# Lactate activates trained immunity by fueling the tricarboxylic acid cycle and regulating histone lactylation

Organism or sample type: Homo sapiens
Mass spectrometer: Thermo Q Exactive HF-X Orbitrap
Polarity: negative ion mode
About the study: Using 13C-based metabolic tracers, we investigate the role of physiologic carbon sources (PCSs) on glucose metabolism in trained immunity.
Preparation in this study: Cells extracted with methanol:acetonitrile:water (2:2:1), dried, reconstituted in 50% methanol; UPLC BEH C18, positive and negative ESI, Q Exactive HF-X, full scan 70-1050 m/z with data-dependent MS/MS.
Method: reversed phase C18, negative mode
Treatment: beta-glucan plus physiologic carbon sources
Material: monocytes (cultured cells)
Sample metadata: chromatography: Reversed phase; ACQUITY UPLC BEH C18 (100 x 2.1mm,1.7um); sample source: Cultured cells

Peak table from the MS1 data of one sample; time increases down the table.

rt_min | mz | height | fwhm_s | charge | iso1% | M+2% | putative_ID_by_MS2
0.61 | 356.999 | 1.6e6 | 2 | - | - | - |
0.61 | 158.925 | 1.3e6 | 2 | - | - | - |
0.61 | 292.923 | 1.0e6 | 2 | - | - | - |
0.61 | 326.989 | 9.2e5 | 2 | - | - | - |
0.61 | 89.024 | 8.7e5 | 3 | - | - | - |
0.61 | 171.006 | 3.7e5 | 3 | - | - | - |
0.61 | 88.988 | 3.6e5 | 3 | - | - | - |
0.61 | 194.937 | 3.3e5 | 2 | - | - | - |
0.61 | 196.951 | 3.2e5 | 2 | - | - | - |
0.61 | 231.027 | 3.1e5 | 2 | - | - | - |
0.61 | 387.010 | 2.8e5 | 2 | - | - | - |
0.61 | 178.940 | 2.7e5 | 2 | - | - | - |
0.62 | 96.970 | 7.8e7 | 2 | 1 | 0 | 1 | H2O4P-
0.62 | 124.007 | 6.0e7 | 2 | 1 | 0 | 21 |
0.62 | 115.004 | 6.4e6 | 4 | 1 | 4 | 1 | C4H3O4-
0.62 | 102.056 | 1.9e6 | 3 | 1 | 4 | - |
0.62 | 134.943 | 1.5e6 | 3 | - | - | - |
0.62 | 296.008 | 1.4e6 | 2 | - | - | - |
0.62 | 213.004 | 1.1e6 | 3 | - | - | - |
0.62 | 147.049 | 1.1e6 | 3 | 1 | 14 | - |
0.62 | 611.146 | 1.0e6 | 2 | 1 | 21 | - |
0.62 | 140.012 | 9.3e5 | 3 | - | - | - |
0.62 | 300.049 | 7.1e5 | 3 | - | - | - |
0.62 | 314.905 | 5.3e5 | 2 | - | - | - |
0.62 | 280.035 | 4.0e5 | 2 | - | - | - |
0.62 | 333.059 | 3.9e5 | 3 | - | - | - |
0.62 | 305.069 | 3.4e5 | 2 | - | - | - |
0.62 | 237.988 | 3.3e5 | 2 | - | - | - |
0.62 | 314.019 | 2.6e5 | 2 | - | - | - |
0.63 | 133.014 | 6.7e7 | 3 | 1 | 4 | 1 | C4H5O5-
0.63 | 78.959 | 1.4e7 | 3 | - | - | - |
0.63 | 221.984 | 5.5e6 | 2 | - | - | - |
0.63 | 105.019 | 1.7e6 | 2 | - | - | - |
0.63 | 216.928 | 1.3e6 | 2 | - | - | - |
0.63 | 195.051 | 1.2e6 | 2 | - | - | - |
0.63 | 346.999 | 8.4e5 | 2 | - | - | - |
0.63 | 168.043 | 7.3e5 | 3 | - | - | - |
0.63 | 117.019 | 7.3e5 | 3 | - | - | - |
0.63 | 135.030 | 5.7e5 | 2 | - | - | - |
0.63 | 165.040 | 5.2e5 | 2 | - | - | - |
